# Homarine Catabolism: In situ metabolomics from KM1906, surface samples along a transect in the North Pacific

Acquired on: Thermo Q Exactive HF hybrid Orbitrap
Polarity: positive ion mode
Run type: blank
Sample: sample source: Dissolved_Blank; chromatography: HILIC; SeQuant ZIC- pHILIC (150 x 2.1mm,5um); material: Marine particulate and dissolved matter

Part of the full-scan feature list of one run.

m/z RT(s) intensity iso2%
231.116 4 1.0e7 4
61.040 4 1.3e6 -
228.069 4 1.1e6 -
60.045 4 1.0e6 -
102.092 4 9.0e5 -
100.076 4 8.8e5 -
210.058 4 6.1e5 -
236.072 4 4.3e5 -
230.085 4 3.3e5 -
226.053 4 2.0e5 -
99.056 4 1.4e5 -
113.108 5 1.8e8 -
74.097 5 1.1e8 -
111.092 5 9.5e7 -
139.123 5 5.6e7 -
96.081 5 4.1e7 -
88.076 5 2.4e7 -
132.102 5 1.9e7 -
114.092 5 1.7e7 -
116.107 5 1.3e7 -
98.097 5 9.8e6 -
159.149 5 9.2e6 -
112.076 5 9.1e6 -
100.113 5 6.4e6 -
70.066 5 6.2e6 -
102.128 5 4.4e6 -
130.086 5 3.7e6 -
97.076 5 2.4e6 -
131.118 5 2.1e6 -
94.066 5 1.3e6 -
86.061 5 1.1e6 -
144.138 5 1.0e6 -
100.051 5 1.0e6 -
90.092 5 9.3e5 -
142.123 5 9.2e5 -
80.050 5 5.9e5 -
86.097 5 5.0e5 -
172.097 5 3.8e5 -
126.128 5 3.3e5 -
84.081 5 3.0e5 -
124.112 5 2.5e5 -
101.071 5 2.4e5 -
128.144 5 2.3e5 -
73.078 5 1.5e5 -
68.050 5 1.3e5 -
91.042 5 1.2e5 -
89.072 5 1.1e5 -
123.993 5 1.1e5 -
72.081 6 4.6e7 -
259.148 6 3.6e6 5
85.077 6 1.1e6 -
99.092 6 5.1e5 -
273.127 6 4.5e5 -
174.113 6 2.0e5 -
145.170 6 1.8e5 -
199.181 6 1.3e5 -
186.149 6 1.1e5 -
236.113 6 9.1e4 -
118.065 7 6.4e6 -
89.108 7 9.6e5 -
128.954 7 8.6e5 -
383.400 7 2.9e5 -
62.982 7 1.3e5 -
400.888 7 1.1e5 -
93.022 7 1.0e5 -
87.092 8 1.7e6 -
124.087 8 4.6e5 -
112.062 8 1.2e5 -
369.135 9 2.0e5 -
257.153 9 1.0e5 -
324.077 10 4.2e5 -
194.085 10 3.9e5 -
92.037 10 3.8e5 -
339.264 10 3.6e5 -
520.355 10 2.1e5 -
363.088 10 9.7e4 -
284.197 12 4.7e5 -
341.104 12 9.0e5 -
108.081 12 1.7e5 -
100.113 15 3.5e5 -
112.062 16 8.5e4 -
296.046 17 4.4e6 -
269.035 20 3.8e5 -
286.117 20 1.3e5 -
100.113 24 2.1e5 -
125.071 24 1.9e5 -
141.139 34 1.3e5 -
100.112 38 1.7e5 -
81.045 39 8.8e4 -
125.071 46 1.9e5 -
141.139 56 9.7e4 -
124.087 57 5.9e5 -
100.113 64 1.4e5 -
64.016 65 8.9e4 -
89.108 66 2.6e5 -
125.071 76 1.9e5 -
62.061 89 1.6e5 -
432.238 92 4.9e5 5
460.270 92 4.9e5 6
415.212 92 3.3e5 -
223.096 93 1.0e5 -
177.055 93 9.5e4 -
205.144 94 2.1e5 -
159.065 94 2.0e5 -
87.045 94 1.7e5 -
236.113 95 5.6e5 -
222.170 95 1.6e5 -
272.970 95 1.4e5 -
367.094 96 2.1e5 -
195.138 96 9.9e4 -
171.138 96 8.4e4 -
191.128 97 2.1e5 -
259.148 98 1.7e6 5
119.069 98 2.7e5 -
191.164 98 1.8e5 -
98.985 98 1.0e5 -
163.075 99 1.1e6 -
239.128 99 1.0e6 -
158.154 99 4.0e5 -
284.186 99 3.9e5 -
101.060 99 2.7e5 -
272.186 99 1.8e5 -
235.154 99 1.7e5 -
183.078 99 1.5e5 -
252.181 99 1.1e5 -
228.196 99 1.1e5 -
185.117 99 9.7e4 -
109.065 99 9.3e4 -
228.069 100 5.9e5 -
300.217 100 2.6e5 -
255.159 100 2.0e5 -
181.122 100 1.5e5 -
202.144 100 1.3e5 -
64.016 100 1.2e5 -
230.175 100 1.1e5 -
192.138 100 1.1e5 -
199.181 101 1.8e6 -
188.128 101 8.6e4 -
217.107 102 7.7e5 -
207.159 102 4.7e5 14
273.127 102 3.5e5 -
234.134 102 3.1e5 -
224.186 102 3.1e5 -
173.081 102 1.9e5 -
245.096 102 1.6e5 -
362.170 102 1.5e5 -
95.050 102 1.5e5 -
153.091 102 1.4e5 -
252.217 102 1.1e5 -
171.102 102 1.0e5 -
251.185 103 4.7e5 6
105.034 103 4.5e5 -
144.138 103 2.2e5 -
228.123 103 1.8e5 -
169.086 103 1.4e5 -
115.076 103 1.2e5 -
262.165 103 1.2e5 -
163.133 104 2.3e7 -
180.159 104 7.7e6 -
107.071 104 2.0e6 -
149.060 104 1.8e6 -
211.097 104 9.9e5 -
89.060 104 7.9e5 18
130.086 104 5.3e5 -
256.154 104 3.2e5 -
101.097 104 1.7e5 -
83.086 104 1.7e5 -
169.122 104 1.4e5 -
148.097 104 1.2e5 -
97.065 104 1.1e5 -
208.191 104 7.3e5 -
170.027 104 1.2e5 -
204.102 105 2.5e5 -
212.074 105 1.9e5 -
168.138 105 1.8e5 -
208.154 105 1.6e5 -
213.160 105 1.4e5 -
210.058 105 1.3e5 -
171.149 106 8.0e6 -
149.117 107 6.0e5 -
73.065 107 5.5e5 -
275.142 107 4.4e5 -
230.085 107 3.6e5 -
246.170 107 1.7e5 -
183.102 107 1.7e5 -
155.107 107 1.5e5 -
146.118 107 1.3e5 -
274.201 107 9.5e4 -
89.071 107 8.7e4 -
196.170 108 7.8e6 -
198.185 108 2.8e6 -
229.191 108 2.6e5 -
166.144 108 1.5e5 -
109.102 108 1.5e5 -
179.128 108 1.4e5 -
154.123 108 1.3e5 -
123.117 108 1.2e5 -
241.228 108 1.2e5 -
141.113 108 8.6e4 -
179.064 109 3.4e5 -
